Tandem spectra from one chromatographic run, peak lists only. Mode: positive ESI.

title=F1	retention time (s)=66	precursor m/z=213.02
     Mass Abundance
-------------------
    90.48       179
    91.65       100
    97.99       106
    99.49       131
   107.00       164
   108.49       142
   116.00       142
   117.00        95
   137.00       999
   137.50       112
   138.00        92
   146.01       584
   176.01       325
   211.15       122

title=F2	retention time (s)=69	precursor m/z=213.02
     Mass Abundance
-------------------
    52.74        69
    89.98        71
    97.99       104
    99.49       180
   107.00       219
   116.01       195
   117.50        68
   137.00       798
   138.00        63
   138.49        69
   142.37        65
   146.01       999
   146.51       110
   176.01       238

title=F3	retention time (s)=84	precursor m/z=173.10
     Mass Abundance
-------------------
    90.48       110
    97.99       467
    98.50        96
    99.49       225
   107.00       999
   108.49       166
   116.00       767
   129.49       122
   131.07       175
   137.00       641
   138.49       180
   146.01       915
   156.96        99
   173.08        94

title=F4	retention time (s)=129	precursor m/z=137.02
     Mass Abundance
-------------------
    90.48       253
    97.99       678
    98.50        89
    99.49       653
    99.99        92
   107.00       999
   108.49       243
   108.99        90
   116.00       743
   116.50       155
   117.50        92
   126.01        84
   129.12        85
   130.96        84

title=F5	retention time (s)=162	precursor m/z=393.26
     Mass Abundance
-------------------
   149.02       139
   167.03        48
   232.14        50
   244.95        51
   271.95        47
   273.93        46
   298.89        51
   310.98        47
   314.11        48
   340.47        63
   342.06        46
   353.07        46
   393.21       999
   393.28        68

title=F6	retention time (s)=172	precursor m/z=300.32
     Mass Abundance
-------------------
    50.61        26
   140.14        45
   141.15        34
   162.97        22
   196.31        22
   209.15        23
   221.12        21
   240.99        36
   257.97        29
   287.26        21
   298.31        23
   300.28       999
   300.33        22
   300.59        27

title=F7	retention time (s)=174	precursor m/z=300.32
     Mass Abundance
-------------------
   140.14        44
   162.97        40
   171.12        22
   182.97        19
   205.99        19
   209.15        21
   228.50        20
   235.03        20
   235.16        26
   263.73        18
   292.26        18
   300.24        19
   300.28       999
   300.32        22

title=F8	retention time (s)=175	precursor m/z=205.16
     Mass Abundance
-------------------
    73.76       105
   133.10       165
   145.94       107
   148.05       115
   162.97       229
   163.98       102
   165.13       100
   178.12       448
   179.12       107
   182.00       145
   187.96       102
   193.65       113
   196.13       143
   205.13       999

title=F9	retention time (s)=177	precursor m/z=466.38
     Mass Abundance
-------------------
   145.10       112
   158.08       102
   169.10        95
   209.13        93
   224.15        93
   264.95       100
   319.24        90
   337.25       165
   412.29       999
   413.29       276
   430.30       518
   431.30       222
   448.30       229
   466.32       149

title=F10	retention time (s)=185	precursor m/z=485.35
     Mass Abundance
-------------------
   213.17       229
   227.14       306
   264.13       229
   338.26       247
   401.10       210
   413.27       999
   430.30       402
   448.30       564
   452.28       273
   466.31       494
   467.31       217
   467.79       229
   470.29       819
   485.29       660

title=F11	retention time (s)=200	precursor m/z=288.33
     Mass Abundance
-------------------
   102.09        37
   120.10        44
   162.97        43
   212.24        52
   220.14        39
   231.70        41
   251.04        47
   273.23        40
   276.55        43
   286.14        58
   286.31       138
   286.35        54
   288.29       999
   288.35        38

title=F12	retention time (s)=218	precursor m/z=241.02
     Mass Abundance
-------------------
   152.81        52
   162.84        56
   162.97       999
   163.00        53
   163.03        55
   163.11        52
   164.97       101
   173.62        58
   180.99       256
   198.03        50
   220.20        52
   234.06        53
   238.98        55
   240.99        70

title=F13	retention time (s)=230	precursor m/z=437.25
     Mass Abundance
-------------------
   191.27        52
   223.10        43
   228.01        37
   238.70        37
   304.13        36
   336.95        40
   344.99        40
   360.92        61
   369.16        43
   371.24        38
   387.81        42
   435.39        43
   437.19       999
   437.31        38

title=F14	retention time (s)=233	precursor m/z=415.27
     Mass Abundance
-------------------
   107.08        67
   119.08       999
   120.09       117
   133.61        78
   135.08       120
   195.03        72
   214.44        76
   252.57        69
   256.90        74
   281.14        90
   310.91        72
   363.68        82
   383.04        78
   415.21       107

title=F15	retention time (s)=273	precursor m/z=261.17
     Mass Abundance
-------------------
    63.75        81
    81.33       113
   175.12        81
   179.96        85
   180.98        86
   188.99       115
   190.97        79
   197.97        79
   203.94       104
   220.92        94
   241.11        81
   259.28       151
   259.34        79
   261.13       999

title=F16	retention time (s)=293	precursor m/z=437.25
     Mass Abundance
-------------------
    95.13        77
   276.95        80
   290.44        78
   292.92        89
   360.24        92
   360.93        78
   361.23        82
   365.31        82
   385.99        87
   406.21        84
   419.12        99
   437.19       999
   437.34        82
   437.54        82

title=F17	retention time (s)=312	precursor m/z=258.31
     Mass Abundance
-------------------
   101.95        70
   119.09        65
   123.09        65
   133.11        71
   154.62        75
   161.13        66
   189.16       149
   200.09        67
   207.01        76
   211.86        75
   219.10        73
   233.93        66
   256.26       138
   258.28       999

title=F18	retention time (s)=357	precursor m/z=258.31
     Mass Abundance
-------------------
   124.09        36
   128.65        39
   129.10        37
   165.16        42
   178.95        48
   179.86        53
   189.16        37
   195.93        41
   207.17        76
   217.66        37
   256.26        60
   256.30       219
   258.16        38
   258.28       999

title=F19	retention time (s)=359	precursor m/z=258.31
     Mass Abundance
-------------------
    99.08        35
   103.08        53
   104.04        37
   113.06        32
   155.11        36
   171.75        32
   195.07        34
   217.08        38
   219.10        52
   230.42        37
   231.02        35
   256.26        42
   256.30       142
   258.28       999

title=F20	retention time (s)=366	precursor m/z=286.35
     Mass Abundance
-------------------
   134.61        51
   151.11        61
   161.01        56
   202.93        68
   220.93        66
   224.16        60
   224.44        55
   233.94        52
   245.19        68
   255.60        72
   268.29        66
   284.30       164
   286.27       127
   286.31       999

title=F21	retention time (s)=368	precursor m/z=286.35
     Mass Abundance
-------------------
   114.06        53
   117.09        61
   173.16        51
   188.15        50
   222.90        49
   246.05        53
   248.91        59
   265.11        46
   266.25        57
   267.98        51
   269.19        52
   284.29       101
   286.25        52
   286.31       999

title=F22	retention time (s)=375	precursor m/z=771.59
     Mass Abundance
-------------------
   158.96        51
   271.14        55
   319.24        53
   634.87        86
   639.82        54
   640.86        63
   658.75        53
   661.14        51
   663.83        57
   666.22        50
   679.79        55
   686.76        55
   749.75        55
   771.49       999

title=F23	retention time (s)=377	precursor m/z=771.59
     Mass Abundance
-------------------
   156.98        43
   158.03        40
   220.93        33
   265.97        42
   430.92        34
   627.59        35
   646.24        39
   690.93        35
   706.26        38
   707.51        38
   715.27        44
   718.23        36
   724.79        52
   771.49       999

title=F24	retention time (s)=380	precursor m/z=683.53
     Mass Abundance
-------------------
   135.05        20
   188.97        22
   226.95        42
   230.14        21
   248.58        27
   418.89        21
   435.23        21
   451.17        22
   547.29        22
   593.28        25
   608.46        21
   623.74        22
   674.70        21
   683.43       999

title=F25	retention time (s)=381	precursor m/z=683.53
     Mass Abundance
-------------------
   159.75        20
   226.95        33
   259.10        22
   301.14        21
   336.94        20
   353.09        21
   362.90        26
   367.24        21
   379.91        20
   447.91        21
   592.29        23
   621.93        24
   683.31        22
   683.43       999

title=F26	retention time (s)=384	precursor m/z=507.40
     Mass Abundance
-------------------
   141.06        70
   158.07        61
   210.11        66
   241.20        53
   244.13        56
   259.12        54
   301.16        53
   381.19        61
   388.86        54
   409.95        58
   440.81        56
   473.91        58
   505.30        58
   507.33       999

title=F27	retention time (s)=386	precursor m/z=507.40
     Mass Abundance
-------------------
   127.04        74
   164.11        76
   192.11        90
   237.16        70
   251.13        76
   265.10        92
   305.03        78
   341.10        94
   368.07        74
   373.21        87
   421.21        90
   440.93        74
   445.79        72
   507.33       999

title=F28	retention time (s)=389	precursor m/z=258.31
     Mass Abundance
-------------------
   109.10        31
   125.13        36
   126.10        37
   138.10        31
   141.17        40
   147.11        54
   153.21        31
   160.82        36
   172.07        35
   189.17        76
   256.13        32
   256.26        85
   256.30        59
   258.28       999

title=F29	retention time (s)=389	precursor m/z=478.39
     Mass Abundance
-------------------
   287.17        56
   350.90        65
   366.11        67
   367.11        84
   380.90        61
   389.86        58
   394.89        62
   434.25       278
   449.28        61
   450.30        88
   476.26        61
   478.26        62
   478.32       999
   478.52        65

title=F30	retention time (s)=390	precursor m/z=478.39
     Mass Abundance
-------------------
   277.15        12
   288.97        12
   314.21        14
   330.20        12
   381.79        13
   407.24        12
   422.75        13
   427.06        12
   434.26        49
   435.26        21
   445.53        13
   449.28        26
   476.31        12
   478.32       999

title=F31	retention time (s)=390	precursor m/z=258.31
     Mass Abundance
-------------------
   115.37        92
   166.13        71
   197.08        78
   207.18        66
   218.12        66
   219.11        78
   227.09        86
   227.58        97
   236.13        69
   239.08        66
   256.26        86
   256.30       119
   256.41        66
   258.28       999

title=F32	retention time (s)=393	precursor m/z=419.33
     Mass Abundance
-------------------
    95.52        15
   292.06        15
   293.13        25
   311.27        19
   329.52        17
   335.55        15
   336.18        16
   350.89        18
   353.21        15
   402.19        16
   417.78        16
   419.18       273
   419.28       999
   419.34        27

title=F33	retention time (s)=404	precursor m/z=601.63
     Mass Abundance
-------------------
   124.99       114
   226.96       125
   268.30       218
   269.32       125
   304.18       100
   330.22       237
   331.28       131
   332.24       715
   333.24       162
   334.24       185
   359.18       106
   538.36       118
   552.80       110
   601.54       999

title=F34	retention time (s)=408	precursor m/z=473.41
     Mass Abundance
-------------------
   169.02        69
   177.62        68
   200.95        54
   219.10        52
   295.18        54
   330.22        51
   359.17        61
   359.22        51
   360.89        65
   412.21        73
   428.42        62
   470.78        73
   473.35       999
   473.41        83

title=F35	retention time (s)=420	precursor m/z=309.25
     Mass Abundance
-------------------
   107.08        80
   172.03        67
   199.41        72
   202.17        64
   240.98        71
   247.13        71
   256.87        87
   276.59        65
   288.13        71
   307.15        77
   307.20        72
   309.13       153
   309.16        88
   309.20       999

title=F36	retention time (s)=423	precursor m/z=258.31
     Mass Abundance
-------------------
    79.83        40
   119.80        45
   157.09        44
   178.94        40
   178.99        44
   189.16        63
   206.03        46
   214.93        69
   216.05        45
   241.27        42
   256.17        42
   256.26       107
   256.30        40
   258.28       999

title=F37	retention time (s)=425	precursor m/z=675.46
     Mass Abundance
-------------------
   215.80        84
   226.95       124
   227.95        80
   272.12        97
   326.88        82
   349.18       999
   350.18       382
   351.20       130
   372.83        97
   404.96        80
   429.99        79
   457.13       102
   517.72        91
   538.75        84

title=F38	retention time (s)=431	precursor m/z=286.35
     Mass Abundance
-------------------
    75.55        11
   113.22        11
   141.17        11
   217.77        11
   249.14        11
   250.97        11
   268.27        11
   268.30        16
   268.47        12
   284.29        17
   284.33       175
   284.44        11
   286.23        13
   286.31       999

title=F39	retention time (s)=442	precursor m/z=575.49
     Mass Abundance
-------------------
   157.08        61
   249.15       116
   310.91        72
   324.83        62
   326.01        64
   380.35        61
   412.88        61
   438.88       107
   441.30        61
   442.84        61
   470.87        71
   507.15        61
   575.41       999
   575.80        74

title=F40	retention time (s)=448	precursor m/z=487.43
     Mass Abundance
-------------------
   133.09       156
   160.00        70
   216.93        80
   217.09        86
   265.10       101
   288.93        77
   309.24        77
   340.90        91
   400.04        86
   412.84        70
   418.88        78
   419.24        78
   487.36       999
   487.51        83

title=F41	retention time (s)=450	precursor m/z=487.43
     Mass Abundance
-------------------
   135.07        76
   158.96        91
   226.96        81
   227.96        93
   281.91        83
   297.99       100
   307.15        78
   396.84        88
   401.19        78
   408.14        81
   420.24        81
   456.03        85
   484.28        83
   487.36       999

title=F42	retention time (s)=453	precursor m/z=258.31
     Mass Abundance
-------------------
    47.26        61
    91.06        76
   101.66        67
   152.00        60
   179.96        60
   192.31        82
   205.19        60
   215.04        61
   227.00        65
   241.14        67
   241.27        61
   246.11        61
   256.27       225
   258.28       999

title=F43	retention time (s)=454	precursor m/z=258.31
     Mass Abundance
-------------------
   115.24        45
   168.99        45
   189.16        71
   203.64        59
   214.16        46
   219.10        72
   222.87        56
   227.15        49
   232.93        44
   256.26       164
   256.30        77
   258.15        44
   258.24        67
   258.28       999

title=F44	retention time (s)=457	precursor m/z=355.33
     Mass Abundance
-------------------
   198.99        71
   216.10        73
   217.12        68
   220.93       155
   247.16        66
   252.90        81
   279.13        66
   279.19        79
   288.92       180
   316.17        73
   341.86        84
   353.20        97
   355.19       121
   355.28       999

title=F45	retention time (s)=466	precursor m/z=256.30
     Mass Abundance
-------------------
    59.83        24
    65.76        25
    70.53        33
    83.13        24
    99.08        27
   115.08        28
   126.14        30
   162.14        29
   170.49        25
   212.14        32
   237.10        25
   239.04        27
   240.27        25
   256.26       999

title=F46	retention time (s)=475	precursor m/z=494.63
     Mass Abundance
-------------------
   117.90        84
   204.93        75
   257.36        79
   267.99       109
   283.18       106
   288.92       220
   290.93       167
   308.22        84
   374.65        82
   379.24        84
   424.90       220
   442.18        77
   492.29        84
   494.57       999

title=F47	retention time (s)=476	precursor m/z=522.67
     Mass Abundance
-------------------
   144.50        78
   239.15        69
   242.93        69
   306.96        65
   329.02        66
   334.68        65
   373.23        75
   388.87        74
   393.30        66
   438.20        86
   451.04        66
   498.50        69
   509.37        77
   522.60       999

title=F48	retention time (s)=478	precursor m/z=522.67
     Mass Abundance
-------------------
   128.95        93
   141.17       101
   202.10        93
   226.95       101
   274.16        97
   280.08       103
   354.16        97
   407.81        90
   418.01        93
   430.92       112
   439.14        99
   489.30        99
   498.94       121
   522.60       999

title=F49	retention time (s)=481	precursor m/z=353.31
     Mass Abundance
-------------------
    65.39        77
   100.08        71
   192.31        73
   218.92        70
   220.93       185
   249.14        68
   257.09        95
   271.28        67
   300.92        94
   306.99        67
   337.27        65
   338.13        67
   353.16        71
   353.27       999

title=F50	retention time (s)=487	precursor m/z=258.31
     Mass Abundance
-------------------
   107.97        69
   109.10        62
   119.09        67
   127.45        81
   158.20        80
   165.16        70
   188.99        89
   189.16        84
   192.19        80
   201.98        67
   203.32        96
   250.93        74
   256.26       143
   258.28       999

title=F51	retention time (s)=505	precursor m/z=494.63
     Mass Abundance
-------------------
   121.10        36
   188.60        35
   213.16        40
   226.95        66
   264.69        36
   288.92       201
   377.03        38
   385.18        37
   424.90        73
   441.41        40
   457.27        45
   492.82        38
   494.56       999
   494.71        39

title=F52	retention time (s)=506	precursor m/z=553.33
     Mass Abundance
-------------------
   120.99        62
   220.93        96
   266.18        53
   315.29        56
   326.13        60
   329.84        52
   355.24        54
   412.91        58
   418.88        53
   487.88        53
   514.81        57
   518.32        67
   551.36        78
   553.26       999

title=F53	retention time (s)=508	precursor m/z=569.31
     Mass Abundance
-------------------
   125.10        22
   219.08        22
   226.95        81
   231.16        26
   288.93        28
   294.38        25
   362.94        66
   430.91        41
   454.29        25
   467.54        22
   468.26        32
   476.14        27
   569.23       999
   569.57        23

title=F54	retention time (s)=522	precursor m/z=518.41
     Mass Abundance
-------------------
   132.45       439
   184.89       505
   200.95       615
   201.53       560
   364.15       439
   382.05       439
   382.84       417
   440.32       439
   501.66       516
   515.35       571
   515.39       812
   516.39       999
   516.67       472
   518.34       538

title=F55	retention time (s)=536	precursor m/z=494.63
     Mass Abundance
-------------------
   148.12        39
   158.97        41
   201.02        36
   226.95        67
   242.25        44
   242.29        35
   288.92        69
   298.66        32
   305.89        36
   356.27        46
   362.93        46
   472.26        33
   492.55       106
   494.57       999

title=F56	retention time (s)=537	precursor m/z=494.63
     Mass Abundance
-------------------
   158.96        55
   226.95        68
   239.16        28
   247.19        28
   262.92        24
   270.31        27
   288.92        56
   290.92        23
   356.91        40
   415.91        26
   433.18        24
   493.00        24
   494.57       999
   494.67        23

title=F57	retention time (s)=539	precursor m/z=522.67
     Mass Abundance
-------------------
   171.02        25
   226.95        26
   237.22        22
   300.97        28
   304.10        23
   330.92        22
   371.16        22
   379.05        26
   439.18        22
   445.31        23
   489.27        31
   489.80        29
   498.99        27
   522.60       999

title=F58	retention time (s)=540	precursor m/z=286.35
     Mass Abundance
-------------------
   220.94        37
   268.30        38
   284.29       999
   286.31       728

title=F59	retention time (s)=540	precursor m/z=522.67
     Mass Abundance
-------------------
    96.03        50
   106.95        48
   111.12        41
   133.09        47
   226.96        54
   240.28        52
   248.20        57
   270.31        47
   388.46        41
   388.85        41
   395.08        43
   433.49        45
   480.77        42
   522.60       999

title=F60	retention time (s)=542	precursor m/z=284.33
     Mass Abundance
-------------------
    47.59        12
    90.35        11
    93.04        12
   102.09        27
   112.94        13
   116.11        12
   117.66        14
   121.10        12
   130.47        18
   157.00        13
   209.79        15
   266.99        12
   271.57        15
   284.29       999

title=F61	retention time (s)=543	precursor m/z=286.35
     Mass Abundance
-------------------
    92.93        23
   116.11        23
   137.21        23
   139.08        24
   204.67        26
   216.93        28
   220.93        44
   223.63        22
   227.04        25
   239.85        26
   268.30        24
   284.29       500
   284.34        52
   286.31       999

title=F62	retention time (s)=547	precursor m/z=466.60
     Mass Abundance
-------------------
   149.07        34
   173.40        31
   173.61        24
   192.98        23
   213.25        29
   271.32        29
   301.09        23
   353.12        27
   387.18        24
   432.84        24
   453.32        24
   466.33        85
   466.53       999
   466.81        61

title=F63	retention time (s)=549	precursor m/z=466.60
     Mass Abundance
-------------------
   179.04        35
   194.93        51
   229.18        37
   242.28        39
   262.93        45
   313.08        43
   327.90        46
   331.26        37
   398.10        36
   445.25        39
   449.38        47
   463.99        37
   466.53       999
   466.82        45

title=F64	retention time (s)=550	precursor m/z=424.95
     Mass Abundance
-------------------
   157.10        81
   158.96        89
   181.44       111
   220.93        96
   288.91       115
   385.17        79
   392.79        77
   405.33        81
   406.42        87
   423.21        75
   423.25        85
   423.34       999
   425.14        81
   425.28        92

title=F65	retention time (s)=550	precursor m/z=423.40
     Mass Abundance
-------------------
   109.07        26
   133.08        29
   195.48        28
   216.92        26
   221.00        29
   247.16        28
   287.63        30
   288.92       104
   338.38        28
   356.91        29
   380.98        31
   389.42        32
   423.01        36
   423.34       999

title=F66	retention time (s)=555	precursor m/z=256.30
     Mass Abundance
-------------------
    52.01         8
    61.93         8
   111.12         9
   114.13         9
   115.99         8
   118.08         9
   120.90        10
   139.89         9
   186.43        13
   206.11         9
   207.17         9
   238.25        23
   256.00         8
   256.26       999

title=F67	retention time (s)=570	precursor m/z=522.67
     Mass Abundance
-------------------
   155.18        16
   185.14        19
   224.11        16
   226.95        27
   242.95        17
   270.31        34
   283.18        25
   335.24        16
   370.00        16
   386.14        16
   465.73        16
   520.59        30
   522.60       999
   522.88        18

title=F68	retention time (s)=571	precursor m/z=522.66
     Mass Abundance
-------------------
   184.89        15
   232.13        14
   270.31        17
   287.07        13
   320.87        23
   336.93        19
   373.83        15
   388.85        13
   389.85        12
   407.27        13
   480.58        13
   519.87        14
   520.58        44
   522.60       999

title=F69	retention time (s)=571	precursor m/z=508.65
     Mass Abundance
-------------------
   117.09        69
   226.95       109
   238.90        59
   257.21        55
   270.32        54
   276.23        55
   288.92        62
   303.90        61
   305.17        59
   306.90        56
   373.15        54
   373.36        66
   401.97        59
   508.58       999

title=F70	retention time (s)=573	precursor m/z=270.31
     Mass Abundance
-------------------
   133.53        55
   134.82        56
   158.96        57
   164.25        67
   185.12        65
   192.49        60
   204.70        55
   236.10        60
   238.63        73
   239.17        55
   251.07        62
   251.20        77
   252.20        63
   270.28       999

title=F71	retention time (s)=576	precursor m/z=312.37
     Mass Abundance
-------------------
    84.91        30
   106.95        25
   233.17        31
   239.69        23
   241.55        28
   269.11        26
   271.26        24
   284.71        23
   286.10        37
   292.22        31
   310.14        47
   310.31        45
   312.12        24
   312.32       999

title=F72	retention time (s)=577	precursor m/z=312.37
     Mass Abundance
-------------------
   120.09        38
   138.10        39
   141.13        41
   158.97        48
   174.94        48
   175.95        58
   186.92        43
   222.10        42
   236.08        42
   242.94        43
   279.91        48
   310.31        65
   312.16        40
   312.33       999

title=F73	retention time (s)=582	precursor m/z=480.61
     Mass Abundance
-------------------
   203.03        46
   249.04        37
   254.29        47
   284.83        43
   343.20        49
   403.54        43
   427.37        39
   443.26        47
   444.12        37
   450.47        39
   452.11        38
   477.32        44
   478.75        38
   480.55       999

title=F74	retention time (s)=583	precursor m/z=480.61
     Mass Abundance
-------------------
   219.12        57
   242.28        50
   288.92        49
   310.34        49
   357.17        55
   389.11        59
   428.99        77
   443.19        51
   464.52        96
   474.80        55
   477.26        66
   480.55       999
   480.63        60
   480.82        57

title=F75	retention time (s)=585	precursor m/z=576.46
     Mass Abundance
-------------------
    64.41        65
   186.14        65
   210.62        63
   226.95       182
   253.30        59
   380.28       107
   441.88        59
   442.87        88
   565.40       113
   573.41        71
   573.90       102
   574.41        68
   576.11        81
   576.38       999

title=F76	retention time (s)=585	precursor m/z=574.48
     Mass Abundance
-------------------
   102.07       945
   133.08       781
   210.61       890
   220.94       781
   226.95       908
   249.14       745
   350.91       745
   439.15       781
   450.78       763
   511.69       781
   565.40       999
   566.39       854
   574.34       836
   574.42       945

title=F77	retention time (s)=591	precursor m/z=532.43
     Mass Abundance
-------------------
   117.09        61
   133.09        56
   226.95       105
   277.18        58
   326.87        65
   417.75        56
   521.37       103
   521.86       107
   521.89        57
   522.35        87
   529.38        70
   529.88        87
   530.38        75
   532.36       999

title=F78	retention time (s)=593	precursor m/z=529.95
     Mass Abundance
-------------------
   158.96       489
   226.95       999
   314.75       614
   329.24       479
   385.37       375
   395.23       614
   459.21       385
   467.25       427
   497.45       406
   521.36       833
   521.87       531
   526.62       406
   528.39       385
   529.83       437

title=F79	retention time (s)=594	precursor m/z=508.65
     Mass Abundance
-------------------
   121.04        56
   158.96       114
   200.95        60
   226.94        62
   240.26        73
   256.31        73
   307.15        64
   312.23        67
   325.05        66
   370.17        62
   427.24        56
   499.36        70
   508.27        62
   508.58       999

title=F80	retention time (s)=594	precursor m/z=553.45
     Mass Abundance
-------------------
   128.95        79
   173.15        84
   213.05        79
   214.15        86
   221.14        88
   242.87        83
   478.71        99
   518.32        86
   523.61        83
   550.62       143
   551.34       222
   551.63       263
   553.38       999
   553.61        83

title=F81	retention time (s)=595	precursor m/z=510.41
     Mass Abundance
-------------------
   256.31        58
   270.32        70
   306.89        93
   373.71        71
   464.51        68
   468.94        62
   499.86       100
   507.80        72
   508.33        83
   508.58       999
   508.65        59
   510.06        57
   510.35       548
   510.58       179

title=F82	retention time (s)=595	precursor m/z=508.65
     Mass Abundance
-------------------
   232.63        60
   256.30        72
   287.19        51
   302.18        59
   306.90        91
   315.19        59
   371.16        52
   422.69        69
   424.19        53
   455.38        56
   483.96        56
   499.36       111
   508.35        82
   508.58       999

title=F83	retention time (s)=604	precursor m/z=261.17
     Mass Abundance
-------------------
    94.07        84
    97.07        72
   119.78        64
   135.05        58
   142.17        54
   164.82        61
   167.17        58
   173.45        66
   176.70        56
   190.98        70
   239.41        52
   242.16        58
   259.28        90
   261.13       999

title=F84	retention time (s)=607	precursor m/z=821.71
     Mass Abundance
-------------------
   219.21        71
   270.99        56
   430.91        80
   431.91        80
   453.21        63
   495.59        63
   514.89        65
   536.58        72
   602.36        64
   682.69        65
   685.91        64
   706.88        60
   818.62        76
   821.60       999

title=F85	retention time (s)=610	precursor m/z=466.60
     Mass Abundance
-------------------
   129.99        59
   158.96        54
   226.95       111
   243.28        58
   263.12        73
   272.82        62
   332.82        62
   352.90        55
   394.57        55
   436.32        61
   464.28        67
   466.32       182
   466.53       999
   466.83        69

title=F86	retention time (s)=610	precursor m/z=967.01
     Mass Abundance
-------------------
   226.95       186
   273.11        39
   362.92        81
   494.56       999
   495.30       653
   495.57       309
   495.74        48
   496.30       256
   496.57        69
   496.82        53
   497.30        45
   497.57        60
   864.38        39
   876.27        39

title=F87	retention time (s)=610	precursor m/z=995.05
     Mass Abundance
-------------------
   190.12        38
   226.95       154
   238.91        38
   352.90        43
   388.86        39
   430.90        72
   522.22        65
   522.60       999
   523.32        45
   523.60       420
   523.76        48
   524.60       111
   694.86        51
   994.91       113

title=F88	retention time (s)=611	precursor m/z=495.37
     Mass Abundance
-------------------
   226.95        39
   242.28        12
   270.32         6
   430.91         7
   492.54        10
   493.55         7
   495.24         5
   495.30       999
   495.57       223

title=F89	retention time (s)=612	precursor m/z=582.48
     Mass Abundance
-------------------
   226.95        86
   242.84        46
   284.29        60
   451.39        51
   456.31        57
   480.53        53
   540.20        48
   579.38        50
   580.43        48
   580.93        51
   582.09        53
   582.33        56
   582.40       999
   582.51        58

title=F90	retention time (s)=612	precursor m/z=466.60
     Mass Abundance
-------------------
   226.95       122
   229.99        50
   242.30        57
   246.96        56
   251.18        50
   270.31        52
   284.82        50
   398.20        54
   463.30        33
   464.26        47
   464.91        49
   466.32       115
   466.53       999
   466.83        66

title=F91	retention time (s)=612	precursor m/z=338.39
     Mass Abundance
-------------------
    82.34        91
   114.09        82
   135.00        76
   163.15        89
   183.18        91
   195.04        77
   268.27        76
   296.34        87
   297.32       102
   303.30       165
   318.53        84
   321.31       262
   322.32       200
   338.34       999

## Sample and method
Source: Cyanobacteria
Instrument: maXis
Preparation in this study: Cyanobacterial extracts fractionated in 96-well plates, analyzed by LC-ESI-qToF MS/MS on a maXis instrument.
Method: LC-ESI-qToF MS/MS, maXis
Dataset: Cyanobacteria
MassIVE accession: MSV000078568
